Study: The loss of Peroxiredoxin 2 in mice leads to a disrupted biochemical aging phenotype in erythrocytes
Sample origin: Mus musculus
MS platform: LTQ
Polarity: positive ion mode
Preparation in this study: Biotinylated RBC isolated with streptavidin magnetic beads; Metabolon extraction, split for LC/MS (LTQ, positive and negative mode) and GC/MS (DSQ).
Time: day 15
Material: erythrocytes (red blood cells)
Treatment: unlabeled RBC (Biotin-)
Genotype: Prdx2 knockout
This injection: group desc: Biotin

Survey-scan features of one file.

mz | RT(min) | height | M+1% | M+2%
963.5 | 5.62 | 5.6e4 | - | -
765.4 | 5.62 | 3.6e4 | - | -
658.5 | 5.62 | 1.5e4 | - | -
963.9 | 5.63 | 4.6e4 | 26 | -
714.8 | 5.63 | 4.1e4 | 47 | -
614.4 | 5.63 | 2.1e4 | 58 | -
358.3 | 5.63 | 2.0e4 | - | -
228.2 | 5.63 | 1.9e4 | - | -
570.4 | 5.63 | 1.6e4 | - | -
602.4 | 5.63 | 1.0e4 | - | -
134.2 | 5.63 | 9.4e3 | - | -
954.6 | 5.63 | 9.1e3 | - | -
708.9 | 5.63 | 2.5e4 | - | -
767.6 | 5.63 | 1.8e4 | - | -
469.7 | 5.63 | 1.5e4 | - | -
797.7 | 5.63 | 1.4e4 | - | -
285.2 | 5.63 | 1.3e4 | - | -
405.4 | 5.63 | 1.3e4 | - | -
216.2 | 5.63 | 1.2e4 | - | -
439.3 | 5.64 | 6.2e4 | - | -
897.8 | 5.64 | 3.4e4 | - | -
278.3 | 5.64 | 3.4e4 | - | -
526.3 | 5.64 | 2.9e4 | - | -
892.6 | 5.64 | 2.8e4 | - | -
230.1 | 5.64 | 1.9e4 | - | -
248.1 | 5.64 | 1.8e4 | - | -
527.5 | 5.64 | 1.7e4 | - | -
262.1 | 5.64 | 1.5e4 | - | -
537.3 | 5.64 | 1.4e4 | - | -
914.2 | 5.64 | 1.3e4 | - | -
588.4 | 5.64 | 1.0e4 | - | -
440.2 | 5.65 | 7.1e4 | - | -
809.5 | 5.65 | 5.5e4 | - | -
453.6 | 5.65 | 3.1e4 | - | -
338.2 | 5.65 | 2.9e4 | - | -
268.2 | 5.65 | 2.7e4 | - | -
708.5 | 5.65 | 2.5e4 | - | -
375.4 | 5.65 | 1.8e4 | - | -
638.4 | 5.65 | 1.7e4 | - | -
131.2 | 5.65 | 1.6e4 | - | -
430.4 | 5.65 | 1.6e4 | - | -
312.3 | 5.65 | 1.4e4 | - | -
482.3 | 5.65 | 5.4e4 | - | -
392.1 | 5.65 | 5.4e4 | 37 | -
449.9 | 5.65 | 4.8e4 | - | -
363.2 | 5.65 | 4.4e4 | - | -
362.2 | 5.65 | 4.2e4 | - | -
434.1 | 5.65 | 4.1e4 | - | -
478.1 | 5.65 | 4.1e4 | - | -
834.5 | 5.65 | 4.0e4 | - | -
886.4 | 5.65 | 3.6e4 | 64 | -
383.3 | 5.65 | 3.2e4 | - | -
425.3 | 5.65 | 3.1e4 | - | -
445.4 | 5.65 | 2.9e4 | - | -
378.4 | 5.65 | 2.8e4 | - | -
256.3 | 5.65 | 2.6e4 | - | -
308.2 | 5.65 | 2.6e4 | - | -
438.2 | 5.65 | 2.6e4 | - | -
443.4 | 5.65 | 2.6e4 | - | -
377.3 | 5.65 | 2.5e4 | - | -
606.2 | 5.65 | 2.5e4 | - | -
429.3 | 5.65 | 2.5e4 | - | -
403.4 | 5.65 | 2.3e4 | - | -
649.4 | 5.65 | 2.3e4 | - | -
400.4 | 5.65 | 2.3e4 | - | -
318.2 | 5.65 | 2.3e4 | - | -
404.3 | 5.65 | 2.2e4 | - | -
444.3 | 5.65 | 2.2e4 | - | -
497.4 | 5.65 | 1.9e4 | - | -
428.2 | 5.65 | 1.9e4 | - | -
415.4 | 5.65 | 1.9e4 | - | -
364.2 | 5.65 | 1.8e4 | - | -
693.3 | 5.65 | 1.8e4 | - | -
570.1 | 5.65 | 1.7e4 | - | -
365.3 | 5.65 | 1.6e4 | - | -
519.2 | 5.65 | 1.4e4 | - | -
641.3 | 5.65 | 1.4e4 | - | -
480.2 | 5.65 | 1.4e4 | - | -
510.3 | 5.65 | 1.4e4 | - | -
912.3 | 5.65 | 1.3e4 | - | -
701.9 | 5.65 | 1.3e4 | - | -
883.2 | 5.65 | 1.2e4 | - | -
266.2 | 5.65 | 1.1e4 | - | -
275.3 | 5.65 | 1.1e4 | - | -
476.1 | 5.65 | 9.4e3 | - | -
536.2 | 5.65 | 9.3e3 | - | -
434.4 | 5.66 | 5.1e4 | - | -
477.8 | 5.66 | 4.9e4 | - | -
411.0 | 5.66 | 4.5e4 | - | -
875.8 | 5.66 | 3.3e4 | 88 | -
483.3 | 5.66 | 3.2e4 | - | -
385.3 | 5.66 | 3.0e4 | - | -
870.3 | 5.66 | 2.8e4 | - | -
487.5 | 5.66 | 2.8e4 | - | -
877.7 | 5.66 | 2.7e4 | 58 | -
328.2 | 5.66 | 2.5e4 | - | -
351.3 | 5.66 | 2.5e4 | - | -
740.3 | 5.66 | 2.5e4 | - | -
366.1 | 5.66 | 2.5e4 | - | -
350.2 | 5.66 | 2.5e4 | - | -
